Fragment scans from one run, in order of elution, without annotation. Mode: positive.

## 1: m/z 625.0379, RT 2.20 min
622.029[999]
623.032[176]
540.006[119]
477.990[42]
558.017[36]
475.993[25]
393.971[21]
455.988[20]
415.973[17]
541.009[17]
413.977[16]
331.953[12]
351.960[10]

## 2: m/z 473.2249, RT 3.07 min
223.072[999]
195.076[600]
116.071[141]
224.074[130]
294.147[100]
322.139[75]
196.078[52]
213.086[45]
161.072[39]
122.061[34]
187.146[29]
241.082[25]
232.146[24]
167.082[22]
179.081[22]
166.047[18]
295.152[18]
185.096[17]
110.072[16]
128.073[15]
197.081[14]
260.141[14]
120.045[13]
86.097[13]
261.130[13]
175.119[12]
70.066[12]
278.152[12]
149.072[11]
84.079[11]
117.074[11]
276.137[11]
215.137[11]
129.104[11]

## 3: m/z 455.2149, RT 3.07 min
223.071[999]
195.076[644]
116.073[141]
224.077[128]
173.093[116]
294.147[104]
136.073[80]
225.079[68]
72.082[68]
232.139[67]
133.062[56]
237.125[55]
187.111[53]
196.076[51]
185.089[49]
86.096[46]
128.069[46]
120.081[45]
155.117[45]
127.089[44]
129.104[44]
197.130[43]
213.090[43]
102.055[42]
143.118[42]
147.113[41]
226.123[41]
166.054[40]
244.131[40]
179.119[39]
295.151[39]
201.122[39]
204.106[37]
203.090[36]
291.146[35]

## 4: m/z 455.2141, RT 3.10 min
223.072[999]
195.076[755]
116.072[173]
224.076[107]
294.148[101]
173.090[62]
70.066[56]
196.075[56]
136.077[46]
132.066[45]
175.118[45]
237.123[44]
129.103[44]
167.083[40]
227.098[40]
84.083[40]
158.094[38]
161.072[38]
86.098[37]
276.136[36]
388.158[35]
453.216[35]

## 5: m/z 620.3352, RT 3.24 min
540.008[999]
477.990[373]
558.016[331]
393.970[203]
475.993[199]
455.988[165]
415.975[137]
541.011[130]
413.978[106]
331.955[104]
351.962[94]
289.942[63]
457.985[59]
329.960[49]
269.937[49]
311.948[45]
559.024[45]
458.275[42]
478.984[39]
373.966[37]
291.939[37]
395.967[36]
354.941[33]
391.976[32]
290.929[30]
274.931[29]
125.992[29]
387.203[29]
414.967[28]
287.949[26]
352.947[26]
495.997[25]
292.919[24]
349.964[23]
333.949[23]
411.976[23]

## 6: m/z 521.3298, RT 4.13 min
199.181[999]
86.098[595]
227.175[584]
277.118[418]
166.086[289]
120.080[190]
231.115[165]
243.133[159]
295.168[144]
278.122[79]
180.101[73]
200.183[64]
215.138[58]
228.177[54]
296.162[52]
199.107[51]
102.055[45]
181.048[40]
182.081[36]
216.140[35]
340.267[35]
70.066[33]
120.048[31]
328.220[29]
244.140[28]
140.069[28]
185.167[28]
201.188[27]
217.089[27]
259.108[27]
169.098[27]
173.083[26]
217.138[26]
165.060[26]
303.177[26]
295.131[25]

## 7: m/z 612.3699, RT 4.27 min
181.051[999]
157.135[196]
173.128[120]
201.124[111]
72.082[84]
179.072[83]
86.098[76]
185.163[69]
318.179[58]
199.111[55]
182.053[54]
175.120[52]
227.102[52]
169.133[51]
344.167[50]
204.135[49]
129.104[49]
242.149[48]
327.241[48]
467.237[46]
499.300[46]
215.143[44]
414.233[43]
120.079[42]
143.119[42]
158.139[41]
341.225[40]
197.125[40]
171.112[38]
147.113[37]
466.233[37]
348.181[36]
137.058[36]
357.141[35]
359.111[35]
350.175[34]

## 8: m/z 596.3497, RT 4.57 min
344.173[999]
345.178[492]
343.166[455]
470.262[323]
593.333[304]
469.255[204]
468.248[187]
594.336[127]
596.347[83]
471.269[72]
346.177[72]
126.091[33]
180.103[32]
285.161[31]
120.082[30]
171.113[30]
344.123[25]
143.116[23]
166.084[23]
540.231[18]
271.146[18]
472.266[17]
325.155[16]
488.712[16]
86.096[16]
301.154[16]
577.338[15]
313.158[14]
353.143[14]
286.162[13]
164.071[12]
303.169[12]
347.183[12]
259.092[12]
279.130[10]
187.107[10]

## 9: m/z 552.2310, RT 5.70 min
413.236[999]
511.201[933]
493.192[819]
529.215[805]
335.235[659]
166.086[479]
395.223[450]
120.082[408]
414.239[336]
431.244[294]
396.232[236]
500.318[223]
512.206[218]
317.227[207]
353.251[198]
227.146[195]
494.200[194]
518.327[194]
531.217[173]
547.218[156]
447.250[127]
107.086[122]
432.251[121]
465.256[112]
180.102[109]
513.212[98]
519.322[97]
472.325[91]
318.230[89]
530.210[89]
411.219[84]
536.349[84]
337.171[83]
253.160[82]
336.245[79]
199.152[78]

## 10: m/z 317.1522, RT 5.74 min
180.101[999]
206.049[268]
204.033[233]
240.054[209]
222.045[204]
138.092[158]
224.060[118]
242.068[108]
124.077[98]
121.088[91]
181.104[78]
120.082[55]
134.094[45]
162.091[40]
106.066[37]
223.046[37]
207.051[37]
180.036[36]
258.061[34]
192.031[32]
205.032[32]
228.054[32]
136.115[30]
164.037[29]
162.020[27]
236.055[25]
226.032[25]
303.167[25]

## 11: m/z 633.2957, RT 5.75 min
347.128[999]
365.137[858]
329.117[709]
631.278[687]
508.207[595]
633.293[588]
367.154[323]
349.143[293]
366.145[225]
331.134[206]
348.134[198]
359.124[190]
510.220[146]
454.202[146]
335.133[145]
180.101[132]
385.144[121]
401.138[112]
377.137[106]
506.190[104]
368.157[101]
341.122[97]
452.187[96]
524.200[95]
509.214[89]
350.147[87]
206.050[86]
462.208[85]
330.119[76]
403.145[58]
360.131[57]
617.296[57]
342.120[51]
224.063[46]
236.064[44]
369.159[41]

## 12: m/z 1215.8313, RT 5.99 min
823.539[999]
824.543[522]
825.546[139]
826.547[28]
805.529[27]
1215.825[17]
827.533[17]
821.520[13]
806.539[11]

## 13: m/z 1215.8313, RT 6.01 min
821.524[999]
823.539[949]
822.527[490]
824.543[422]
825.542[143]
819.509[115]
820.513[109]
826.540[37]
435.249[36]
827.534[27]
805.527[24]
1215.829[14]
436.250[14]
465.254[12]
437.263[11]
828.546[10]

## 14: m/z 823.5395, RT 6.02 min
821.525[999]
823.539[728]
435.248[312]
465.254[286]
449.259[248]
429.237[214]
625.373[206]
447.241[196]
624.872[157]
431.247[150]
624.371[134]
625.879[107]
805.526[106]
820.513[95]
819.517[84]
626.374[80]
430.249[75]
467.265[75]
806.522[64]
466.261[61]
432.249[58]
436.243[51]
413.237[49]
450.263[46]
448.241[42]
373.275[38]
355.265[34]
626.882[33]
607.366[32]
632.347[31]
411.225[30]
414.244[30]
632.850[29]
607.882[26]
391.287[26]
623.875[26]

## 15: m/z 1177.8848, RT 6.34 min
357.280[999]
358.283[368]
375.290[258]
785.593[225]
786.596[124]
339.269[84]
376.293[70]
359.286[47]
767.582[45]
787.600[34]
393.300[31]
768.586[24]
340.272[20]
195.138[12]
321.258[12]
243.211[12]
357.816[12]

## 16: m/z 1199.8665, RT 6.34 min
415.283[999]
416.286[260]
807.574[198]
433.293[126]
808.578[102]
417.289[44]
434.297[30]
809.581[29]
608.420[16]
357.280[14]
608.922[12]

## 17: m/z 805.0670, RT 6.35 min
415.283[999]
357.279[215]
416.286[205]
433.293[127]
358.283[61]
608.420[42]
608.921[36]
434.297[25]
417.289[23]
431.248[14]
449.260[14]
609.423[14]
412.274[12]
413.268[12]
339.269[11]

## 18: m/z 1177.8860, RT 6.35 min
357.280[999]
358.283[478]
375.290[305]
785.593[234]
786.597[129]
339.269[118]
376.293[80]
359.286[61]
767.582[48]
393.300[35]
787.600[33]
340.272[30]
768.586[26]
195.138[18]
321.258[18]
243.211[17]
357.816[16]
215.180[14]
229.195[11]
377.296[11]
189.164[10]

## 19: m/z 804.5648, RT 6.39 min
415.282[999]
413.267[543]
357.280[259]
416.286[182]
414.271[145]
433.293[124]
358.283[74]
608.418[43]
608.921[38]
434.296[22]
411.266[20]
417.289[19]
449.257[18]
339.270[16]
609.425[15]
412.272[15]
431.248[12]
447.244[11]
355.264[11]
411.767[10]
607.410[10]
375.291[10]

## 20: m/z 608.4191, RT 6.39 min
357.279[999]
431.247[300]
449.259[298]
447.243[251]
358.282[248]
429.232[189]
467.269[107]
450.261[70]
413.235[68]
432.250[68]
411.264[53]
448.247[52]
410.258[51]
339.271[47]
465.251[46]
275.201[43]
359.286[43]
261.187[41]
430.235[41]
402.258[41]
355.265[37]
468.275[37]
221.156[34]
215.179[34]
147.117[33]
247.171[31]
175.148[31]
161.134[29]
163.149[25]
414.239[24]
135.118[24]
403.265[23]
412.271[23]
195.138[23]
201.161[22]
402.761[21]

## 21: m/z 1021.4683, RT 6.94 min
959.500[999]
975.461[897]
960.504[790]
976.467[589]
933.448[468]
961.496[205]
915.442[198]
477.089[158]
934.455[146]
977.468[134]
459.086[129]
1019.451[122]
519.104[116]
1021.460[104]
285.030[96]
1017.456[95]
1018.455[91]
960.421[76]
417.065[72]
327.038[71]
962.519[67]
399.060[66]
916.440[58]
747.401[58]
387.052[53]
478.088[53]
979.473[53]
345.045[52]
978.469[51]
435.089[50]
291.038[49]
381.049[49]
873.432[47]
460.081[46]
488.235[46]
935.461[46]

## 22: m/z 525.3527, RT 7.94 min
525.350[999]
389.249[27]

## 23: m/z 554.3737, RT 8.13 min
554.370[999]
339.288[85]

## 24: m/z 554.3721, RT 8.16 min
554.372[999]
339.292[28]
505.338[27]
299.195[23]

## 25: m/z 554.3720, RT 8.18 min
554.372[999]
339.289[17]
552.310[12]

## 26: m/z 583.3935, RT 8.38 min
583.392[999]
117.092[25]
447.300[20]
389.251[18]
558.024[17]

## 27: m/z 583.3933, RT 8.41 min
583.394[999]
389.253[28]
117.094[25]
558.022[25]
505.336[15]

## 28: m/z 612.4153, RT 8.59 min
612.415[999]
331.205[14]

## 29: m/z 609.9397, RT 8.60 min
447.290[999]
117.092[692]
244.846[600]

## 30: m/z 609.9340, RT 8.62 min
447.294[999]
389.248[811]
117.093[709]

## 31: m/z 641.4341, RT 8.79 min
641.435[999]
391.309[39]
153.006[36]
137.009[34]
392.317[26]
389.247[25]
447.298[18]
475.190[14]

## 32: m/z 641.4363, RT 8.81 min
641.436[999]
137.009[39]
121.015[34]
171.015[33]
391.305[23]
475.196[18]
184.890[16]
313.200[16]
153.003[13]
155.020[13]
447.297[12]
563.383[12]

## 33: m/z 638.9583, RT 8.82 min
505.328[999]
117.092[549]
621.424[491]
157.103[330]
171.014[326]

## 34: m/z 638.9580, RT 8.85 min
117.091[999]
391.298[856]

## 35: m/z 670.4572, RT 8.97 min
670.454[999]
137.009[54]
153.005[52]
171.020[41]
391.320[40]
392.308[38]
644.587[38]
149.046[34]

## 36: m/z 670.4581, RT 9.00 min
670.458[999]
171.014[35]
137.008[34]
352.804[29]
419.335[23]
392.304[19]
233.170[16]

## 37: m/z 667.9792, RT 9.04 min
121.015[999]
643.590[878]
391.310[671]
137.011[666]
171.016[587]
372.815[513]
389.252[507]
505.340[497]
497.277[449]

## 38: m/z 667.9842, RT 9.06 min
153.002[999]
373.290[727]
334.804[579]
643.593[567]
284.815[479]
419.333[467]

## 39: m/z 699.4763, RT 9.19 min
699.478[999]
184.073[47]

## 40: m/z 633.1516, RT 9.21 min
633.151[999]
357.071[102]
355.069[80]
223.063[49]
373.098[49]
225.055[49]
224.066[40]
299.062[32]
227.043[30]
358.065[29]
371.113[25]
301.063[23]
356.068[21]
431.085[20]
226.058[19]
268.002[18]
285.017[17]
286.008[15]

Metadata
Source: Acinonyx jubatus
Mass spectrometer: maXis
This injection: method: C18 positive ESI maXis; health: healthy; treatment: diet change to new meat diet; time: DAY 12; material: feces
Dataset: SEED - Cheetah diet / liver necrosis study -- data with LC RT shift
